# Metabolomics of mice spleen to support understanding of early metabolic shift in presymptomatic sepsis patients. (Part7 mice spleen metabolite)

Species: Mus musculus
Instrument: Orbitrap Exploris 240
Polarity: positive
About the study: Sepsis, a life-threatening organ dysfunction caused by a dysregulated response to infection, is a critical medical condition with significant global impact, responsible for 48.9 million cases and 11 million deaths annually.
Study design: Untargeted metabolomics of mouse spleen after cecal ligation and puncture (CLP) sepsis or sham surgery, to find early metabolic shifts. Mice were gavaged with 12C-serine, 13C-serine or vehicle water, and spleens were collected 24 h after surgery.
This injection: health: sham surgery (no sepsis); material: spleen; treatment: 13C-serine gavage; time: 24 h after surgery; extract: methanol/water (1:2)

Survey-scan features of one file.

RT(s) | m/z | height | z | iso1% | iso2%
359 | 482.783 | 6.7e5 | 2 | 50 | -
359 | 433.302 | 6.5e5 | - | - | -
359 | 197.128 | 6.0e5 | - | - | -
359 | 926.054 | 5.6e5 | 1 | 53 | -
359 | 334.161 | 5.2e5 | - | - | -
359 | 463.313 | 3.0e5 | - | - | -
359 | 503.793 | 2.7e6 | 2 | 38 | -
359 | 429.243 | 2.6e6 | 3 | 74 | -
359 | 503.542 | 2.4e6 | 2 | 80 | -
359 | 332.218 | 1.2e6 | 1 | 17 | -
359 | 689.027 | 1.1e6 | 3 | 94 | -
359 | 483.256 | 1.0e6 | - | - | -
359 | 333.143 | 1.0e6 | 2 | 34 | -
359 | 678.381 | 9.4e5 | 3 | 136 | -
359 | 465.780 | 5.9e5 | - | - | -
359 | 74.637 | 4.7e5 | - | - | -
359 | 665.279 | 3.9e5 | - | - | -
359 | 451.266 | 3.1e5 | - | - | -
359 | 458.334 | 3.0e5 | - | - | -
360 | 225.121 | 2.2e6 | 1 | 10 | -
360 | 362.164 | 1.1e6 | 2 | 38 | -
360 | 255.131 | 1.1e6 | - | - | -
360 | 215.139 | 9.2e5 | - | - | -
360 | 120.065 | 6.5e5 | - | - | -
360 | 256.175 | 5.7e5 | - | - | -
360 | 415.219 | 5.2e5 | - | - | -
360 | 236.160 | 4.2e5 | - | - | -
360 | 133.086 | 3.8e5 | - | - | -
360 | 715.722 | 3.7e5 | 3 | 112 | -
360 | 405.680 | 3.3e5 | - | - | -
360 | 431.286 | 3.0e5 | - | - | -
360 | 471.292 | 2.7e5 | - | - | -
361 | 274.212 | 2.0e6 | - | - | -
361 | 507.269 | 7.6e5 | 2 | 60 | -
361 | 269.096 | 7.5e5 | - | - | -
361 | 595.016 | 7.0e5 | 3 | 101 | -
361 | 359.229 | 6.2e5 | - | - | -
361 | 461.297 | 3.2e5 | - | - | -
361 | 562.332 | 3.1e5 | 2 | 74 | -
361 | 282.143 | 3.0e5 | - | - | -
361 | 439.224 | 2.8e6 | 2 | 48 | -
361 | 269.111 | 1.7e6 | - | - | -
361 | 229.118 | 1.7e6 | - | - | -
361 | 646.715 | 1.4e6 | 3 | 116 | -
361 | 576.009 | 1.3e6 | 3 | 102 | -
361 | 201.123 | 1.2e6 | - | - | -
361 | 304.187 | 9.4e5 | - | - | -
361 | 371.265 | 8.1e5 | - | - | -
361 | 521.302 | 5.6e5 | - | - | -
361 | 289.116 | 5.0e5 | - | - | -
361 | 509.789 | 4.5e5 | - | - | -
361 | 347.054 | 4.3e5 | - | - | -
361 | 569.341 | 3.6e5 | - | - | -
361 | 212.092 | 3.6e5 | - | - | -
361 | 526.361 | 3.3e5 | 2 | 65 | -
362 | 302.207 | 2.3e6 | 1 | 15 | -
362 | 334.140 | 1.5e6 | - | - | -
362 | 581.869 | 8.4e5 | 2 | 60 | -
362 | 293.117 | 7.4e5 | - | - | -
362 | 345.213 | 7.2e5 | - | - | -
362 | 521.553 | 6.4e5 | - | - | -
362 | 444.294 | 5.4e5 | - | - | -
362 | 511.646 | 5.3e5 | - | - | -
362 | 324.189 | 4.9e5 | - | - | -
362 | 428.771 | 4.7e5 | - | - | -
362 | 744.087 | 4.0e5 | 3 | 128 | -
362 | 187.108 | 3.4e5 | - | - | -
362 | 456.294 | 3.1e5 | - | - | -
363 | 650.368 | 1.9e6 | 2 | 80 | -
363 | 433.914 | 1.7e6 | 3 | 71 | -
363 | 296.158 | 1.6e6 | - | - | -
363 | 104.053 | 1.4e6 | - | - | -
363 | 310.140 | 8.4e5 | - | - | -
363 | 502.323 | 7.7e5 | - | - | -
363 | 452.285 | 6.9e5 | - | - | -
363 | 368.229 | 6.3e5 | - | - | -
363 | 488.320 | 5.2e5 | - | - | -
363 | 591.351 | 4.6e5 | - | - | -
363 | 373.245 | 4.1e5 | - | - | -
363 | 292.133 | 2.1e6 | - | - | -
363 | 257.093 | 1.9e6 | - | - | -
363 | 499.785 | 1.6e6 | 2 | 64 | -
363 | 410.227 | 1.2e6 | 2 | 42 | -
363 | 218.085 | 9.2e5 | - | - | -
363 | 641.362 | 9.1e5 | 1 | 30 | -
363 | 456.766 | 9.1e5 | 2 | 45 | -
363 | 596.775 | 7.9e5 | - | - | -
363 | 541.298 | 7.2e5 | - | - | -
363 | 621.043 | 7.2e5 | 3 | 97 | -
363 | 364.226 | 5.8e5 | 2 | 36 | -
363 | 189.106 | 5.4e5 | - | - | -
363 | 437.276 | 4.8e5 | - | - | -
363 | 282.120 | 4.7e5 | - | - | -
363 | 437.251 | 4.4e5 | - | - | -
363 | 299.179 | 4.1e5 | 2 | 43 | -
363 | 398.720 | 3.5e5 | - | - | -
363 | 172.079 | 3.1e5 | - | - | -
363 | 416.230 | 3.0e5 | - | - | -
363 | 632.345 | 2.9e5 | - | - | -
363 | 654.355 | 2.8e5 | - | - | -
363 | 463.257 | 2.7e5 | - | - | -
364 | 275.100 | 2.8e6 | - | - | -
364 | 350.171 | 2.4e6 | 1 | 16 | -
364 | 633.360 | 2.1e6 | 3 | 106 | -
364 | 516.778 | 1.9e6 | 2 | 48 | -
364 | 260.160 | 1.8e6 | - | - | -
364 | 681.404 | 1.7e6 | - | - | -
364 | 116.071 | 1.5e6 | 1 | 7 | -
364 | 166.086 | 1.3e6 | 1 | 8 | -
364 | 643.340 | 9.6e5 | - | - | -
364 | 292.171 | 9.1e5 | - | - | -
364 | 256.128 | 6.8e5 | - | - | -
364 | 583.336 | 6.8e5 | - | - | -
364 | 242.150 | 6.2e5 | - | - | -
364 | 694.376 | 4.5e5 | - | - | -
364 | 490.743 | 3.9e5 | - | - | -
364 | 207.113 | 3.9e5 | - | - | -
364 | 547.344 | 3.7e5 | - | - | -
364 | 686.359 | 3.4e5 | 2 | 71 | -
365 | 543.387 | 2.6e6 | 1 | 28 | -
365 | 700.402 | 2.3e6 | 3 | 73 | -
365 | 413.240 | 1.6e6 | 1 | 21 | -
365 | 675.726 | 1.2e6 | 3 | 104 | -
365 | 491.261 | 8.4e5 | - | - | -
365 | 356.175 | 7.6e5 | - | - | -
365 | 435.271 | 7.6e5 | - | - | -
365 | 344.182 | 7.4e5 | - | - | -
365 | 638.031 | 6.4e5 | 3 | 88 | -
365 | 251.137 | 6.2e5 | - | - | -
365 | 407.265 | 5.9e5 | - | - | -
365 | 556.798 | 5.6e5 | 2 | 87 | -
365 | 189.123 | 4.7e5 | - | - | -
365 | 742.061 | 4.4e5 | 3 | 153 | -
365 | 402.235 | 4.3e5 | - | - | -
365 | 606.877 | 3.8e5 | - | - | -
365 | 464.782 | 3.8e5 | 2 | 81 | -
365 | 657.039 | 3.7e5 | - | - | -
365 | 507.046 | 3.5e5 | - | - | -
365 | 525.802 | 3.4e5 | - | - | -
365 | 353.180 | 3.4e5 | - | - | -
365 | 818.449 | 3.3e5 | - | - | -
365 | 135.102 | 3.3e5 | - | - | -
365 | 730.385 | 3.2e5 | - | - | -
365 | 507.298 | 3.1e5 | - | - | -
365 | 462.271 | 2.9e5 | - | - | -
365 | 376.724 | 2.8e5 | - | - | -
365 | 458.307 | 2.8e5 | - | - | -
365 | 263.103 | 1.7e6 | - | - | -
365 | 347.208 | 1.4e6 | - | - | -
365 | 508.277 | 6.5e5 | - | - | -
365 | 580.682 | 4.4e5 | - | - | -
365 | 620.709 | 3.0e5 | - | - | -
366 | 378.202 | 2.3e6 | 1 | 20 | -
366 | 603.574 | 2.3e6 | 2 | 42 | -
366 | 743.372 | 1.9e6 | 1 | 40 | -
366 | 804.095 | 1.8e6 | 3 | 116 | -
366 | 300.199 | 1.3e6 | 2 | 33 | -
366 | 371.229 | 1.2e6 | 1 | 24 | -
366 | 318.148 | 7.8e5 | - | - | -
366 | 391.724 | 5.3e5 | - | - | -
366 | 419.753 | 5.2e5 | - | - | -
366 | 696.377 | 3.3e5 | 3 | 119 | -
366 | 318.202 | 3.3e5 | - | - | -
366 | 400.184 | 3.2e5 | - | - | -
366 | 483.061 | 3.0e5 | - | - | -
367 | 213.160 | 2.8e6 | - | - | -
367 | 354.200 | 2.4e6 | - | - | -
367 | 391.228 | 2.0e6 | 3 | 78 | -
367 | 603.323 | 1.8e6 | 2 | 93 | -
367 | 599.391 | 1.4e6 | 1 | 30 | -
367 | 560.366 | 1.3e6 | 1 | 30 | -
367 | 758.408 | 1.3e6 | 3 | 108 | -
367 | 314.207 | 1.2e6 | - | - | -
367 | 277.118 | 1.1e6 | - | - | -
367 | 630.862 | 9.6e5 | 2 | 77 | -
367 | 562.382 | 8.6e5 | - | - | -
367 | 316.127 | 8.3e5 | - | - | -
367 | 532.253 | 8.2e5 | 2 | 65 | -
367 | 420.911 | 5.8e5 | - | - | -
367 | 185.165 | 5.1e5 | - | - | -
367 | 506.298 | 4.8e5 | - | - | -
367 | 449.261 | 4.2e5 | - | - | -
367 | 65.149 | 4.0e5 | - | - | -
367 | 569.308 | 3.2e5 | - | - | -
367 | 569.058 | 3.1e5 | - | - | -
367 | 673.341 | 2.6e5 | - | - | -
367 | 699.405 | 2.9e6 | 3 | 110 | -
367 | 359.265 | 2.8e6 | 1 | 20 | -
367 | 666.382 | 2.5e6 | 3 | 111 | -
367 | 487.324 | 1.3e6 | - | - | -
367 | 524.806 | 1.2e6 | 2 | 88 | -
367 | 525.056 | 1.2e6 | 2 | 48 | -
367 | 545.623 | 6.3e5 | 3 | 112 | -
367 | 501.246 | 5.5e5 | 3 | 102 | -
367 | 435.224 | 5.2e5 | - | - | -
367 | 500.293 | 5.1e5 | - | - | -
367 | 751.366 | 4.7e5 | - | - | -
367 | 276.180 | 3.5e5 | - | - | -
367 | 664.057 | 3.5e5 | 3 | 116 | -
367 | 472.277 | 3.1e5 | - | - | -
